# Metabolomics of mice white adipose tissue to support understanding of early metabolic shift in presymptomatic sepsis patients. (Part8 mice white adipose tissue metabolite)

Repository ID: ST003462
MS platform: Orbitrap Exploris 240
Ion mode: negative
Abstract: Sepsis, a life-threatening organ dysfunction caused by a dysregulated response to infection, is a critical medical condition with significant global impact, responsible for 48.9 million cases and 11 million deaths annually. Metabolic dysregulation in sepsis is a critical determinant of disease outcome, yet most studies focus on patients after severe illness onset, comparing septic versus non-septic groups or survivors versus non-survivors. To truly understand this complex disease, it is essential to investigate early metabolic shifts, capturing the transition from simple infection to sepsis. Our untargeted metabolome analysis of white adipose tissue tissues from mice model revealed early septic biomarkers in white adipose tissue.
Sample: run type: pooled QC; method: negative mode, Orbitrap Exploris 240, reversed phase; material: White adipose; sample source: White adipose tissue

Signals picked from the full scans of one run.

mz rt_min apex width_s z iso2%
180.906 8.22 8.2e4 42 - -
216.883 8.22 7.6e4 62 - -
194.924 8.22 6.1e4 78 - -
295.137 8.22 3.8e4 7 - -
690.750 8.22 3.6e4 33 - -
124.891 8.22 3.3e4 35 - -
251.938 8.22 3.3e4 12 - -
318.891 8.22 3.2e4 5 - -
375.843 8.23 5.8e4 76 - -
446.161 8.23 4.8e4 60 - -
437.221 8.23 4.1e4 6 - -
289.895 8.23 4.0e4 63 - -
316.801 8.25 8.2e4 61 - -
410.812 8.25 3.8e4 32 - -
394.818 8.25 3.4e4 12 - -
538.801 8.26 3.8e4 6 - -
256.921 8.26 3.7e4 28 - -
228.846 8.27 1.5e5 55 - -
437.943 8.27 1.4e5 3 - -
159.897 8.27 1.4e5 57 - -
444.021 8.27 1.3e5 3 - -
214.867 8.27 1.3e5 55 - -
223.901 8.27 1.3e5 9 - -
439.941 8.27 1.2e5 3 - -
161.850 8.27 1.0e5 55 - -
520.269 8.27 9.6e4 3 - -
131.952 8.27 9.1e4 53 - -
502.008 8.27 8.9e4 3 - -
183.856 8.27 5.8e4 13 - -
398.887 8.27 3.7e4 24 - -
89.941 8.27 3.7e4 7 - -
456.861 8.28 1.5e5 64 - -
445.976 8.28 1.1e5 3 - -
451.966 8.28 9.8e4 3 - -
429.048 8.28 9.5e4 3 - -
206.855 8.28 6.9e4 15 - -
521.999 8.28 6.5e4 3 - -
190.888 8.28 6.1e4 58 - -
668.236 8.28 5.8e4 3 - -
250.884 8.28 5.2e4 50 - -
464.803 8.28 4.9e4 80 - -
224.909 8.28 4.8e4 65 - -
660.824 8.28 4.8e4 32 - -
672.780 8.28 4.4e4 32 - -
738.767 8.28 4.3e4 69 - -
756.741 8.28 4.2e4 66 - -
214.926 8.28 3.6e4 9 - -
539.825 8.28 3.4e4 14 - -
414.851 8.28 3.4e4 18 - -
159.916 8.29 1.7e5 78 - -
185.845 8.29 1.3e5 59 - -
173.909 8.29 9.1e4 57 - -
470.838 8.29 7.7e4 80 - -
514.893 8.29 4.6e4 60 - -
165.844 8.29 4.5e4 52 - -
669.749 8.29 4.2e4 75 - -
519.778 8.29 3.2e4 22 - -
214.880 8.30 3.4e4 14 - -
174.865 8.30 3.2e4 5 - -
524.849 8.31 1.1e5 60 - -
102.934 8.31 7.1e4 7 - -
189.858 8.31 6.9e4 72 - -
325.833 8.31 6.7e4 57 - -
294.954 8.31 4.8e4 77 - -
598.854 8.32 4.7e4 34 - -
393.894 8.33 6.0e4 59 - -
480.811 8.33 4.8e4 65 - -
327.906 8.33 3.6e4 51 - -
330.899 8.33 3.4e4 3 - -
396.891 8.34 8.5e4 78 - -
324.908 8.34 3.8e4 71 - -
266.896 8.34 3.7e4 37 - -
275.879 8.34 3.3e4 10 - -
186.934 8.34 3.3e4 6 - -
101.934 8.36 1.9e5 63 - -
119.908 8.36 1.8e5 28 - -
230.843 8.36 1.2e5 51 - -
163.847 8.36 1.2e5 41 - -
176.910 8.36 1.2e5 57 - -
186.904 8.36 1.1e5 29 - -
130.936 8.36 7.8e4 60 - -
242.887 8.36 7.0e4 61 - -
191.860 8.36 6.1e4 41 - -
228.908 8.36 5.9e4 36 - -
197.902 8.36 5.4e4 55 - -
93.909 8.36 5.1e4 59 - -
198.932 8.36 4.9e4 55 - -
88.933 8.36 4.9e4 56 - -
241.914 8.36 4.0e4 9 - -
83.931 8.36 3.8e4 9 - -
402.851 8.36 3.3e4 16 - -
143.935 8.37 1.5e5 57 - -
153.900 8.37 1.3e5 76 - -
238.937 8.37 1.1e5 51 - -
292.869 8.37 6.1e4 60 - -
327.831 8.37 5.0e4 72 - -
309.857 8.37 4.7e4 28 - -
233.890 8.37 3.9e4 34 - -
197.890 8.38 1.6e5 75 - -
521.774 8.38 1.2e5 80 - -
223.901 8.38 1.1e5 14 - -
466.816 8.38 9.7e4 53 - -
529.802 8.38 8.9e4 57 - -
622.707 8.38 6.9e4 81 - -
178.911 8.38 5.6e4 59 - -
624.707 8.38 5.0e4 29 - -
270.971 8.38 3.9e4 28 - -
498.785 8.38 3.9e4 37 - -
152.978 8.38 3.1e4 15 - -
91.912 8.39 1.3e5 57 - -
220.896 8.39 1.1e5 39 - -
114.918 8.39 1.0e5 55 - -
339.807 8.39 6.8e4 59 - -
210.867 8.39 6.6e4 55 - -
160.893 8.39 5.0e4 43 - -
497.849 8.39 5.0e4 56 - -
141.868 8.39 3.8e4 20 - -
321.872 8.39 3.2e4 17 - -
87.925 8.39 3.2e4 19 - -
187.873 8.39 3.1e4 7 - -
271.929 8.40 8.5e4 56 - -
170.910 8.40 8.3e4 57 - -
199.887 8.40 5.5e4 58 - -
523.775 8.40 5.2e4 63 - -
146.935 8.40 5.2e4 64 - -
678.797 8.40 3.3e4 11 - -
207.976 8.41 5.8e4 52 - -
278.890 8.41 4.4e4 60 - -
437.222 8.41 3.6e4 3 - -
474.835 8.42 1.6e5 81 - -
239.903 8.42 9.7e4 58 - -
556.720 8.42 5.2e4 35 - -
654.805 8.42 3.7e4 60 - -
328.213 8.43 1.6e5 3 - -
219.951 8.43 8.4e4 23 - -
286.051 8.43 7.3e4 3 - -
488.829 8.43 7.0e4 62 - -
145.923 8.43 6.4e4 40 - -
121.905 8.43 6.3e4 26 - -
209.919 8.43 4.4e4 23 - -
121.923 8.43 4.2e4 30 - -
251.938 8.43 3.9e4 28 - -
171.879 8.43 3.8e4 66 - -
284.878 8.43 3.2e4 8 - -
378.918 8.44 9.7e4 67 - -
209.834 8.45 1.0e5 57 - -
328.904 8.45 8.5e4 67 - -
271.874 8.45 3.6e4 7 - -
602.793 8.47 1.1e5 65 - -
299.234 8.47 8.1e4 3 - -
102.934 8.47 6.6e4 8 - -
526.851 8.47 6.0e4 24 - -
193.857 8.47 5.7e4 62 - -
593.796 8.48 5.4e4 29 - -
387.287 8.49 7.9e4 3 - -
204.897 8.49 4.3e4 37 - -
147.939 8.49 3.6e4 26 - -
195.874 8.50 9.8e4 62 - -
240.855 8.50 3.8e4 16 - -
517.968 8.51 1.3e5 3 - -
102.934 8.51 7.2e4 5 - -
479.066 8.51 5.9e4 3 - -
178.904 8.51 3.8e4 77 - -
350.125 8.52 1.9e5 3 - -
328.827 8.52 1.4e5 81 - -
401.123 8.52 1.1e5 3 - -
615.040 8.52 6.7e4 3 - -
411.078 8.52 6.7e4 3 - -
172.894 8.52 5.5e4 61 - -
294.870 8.52 5.2e4 67 - -
155.897 8.52 5.0e4 20 - -
486.786 8.52 5.0e4 17 - -
547.054 8.52 5.0e4 3 - -
141.913 8.52 4.6e4 55 - -
524.776 8.52 4.6e4 32 - -
126.874 8.52 3.8e4 53 - -
302.874 8.52 3.5e4 23 - -
679.705 8.52 3.2e4 5 - -
150.877 8.53 1.5e5 57 - -
219.863 8.53 1.5e5 57 - -
233.861 8.53 8.9e4 18 - -
318.798 8.53 5.6e4 19 - -
156.895 8.53 5.0e4 46 - -
271.874 8.53 3.1e4 5 - -
187.861 8.54 1.1e5 70 - -
656.715 8.54 7.8e4 50 - -
657.749 8.54 4.2e4 66 - -
182.902 8.54 3.8e4 26 - -
417.849 8.54 3.3e4 16 - -
252.916 8.55 1.5e5 56 - -
353.849 8.55 6.5e4 25 - -
204.018 8.55 6.4e4 11 - -
309.153 8.55 5.6e4 15 - -
274.960 8.55 3.6e4 26 - -
312.851 8.56 8.6e4 64 - -
271.893 8.56 7.5e4 67 - -
382.130 8.56 6.0e4 8 - -
175.910 8.56 5.3e4 56 - -
188.888 8.56 5.1e4 45 - -
103.920 8.56 5.0e4 43 - -
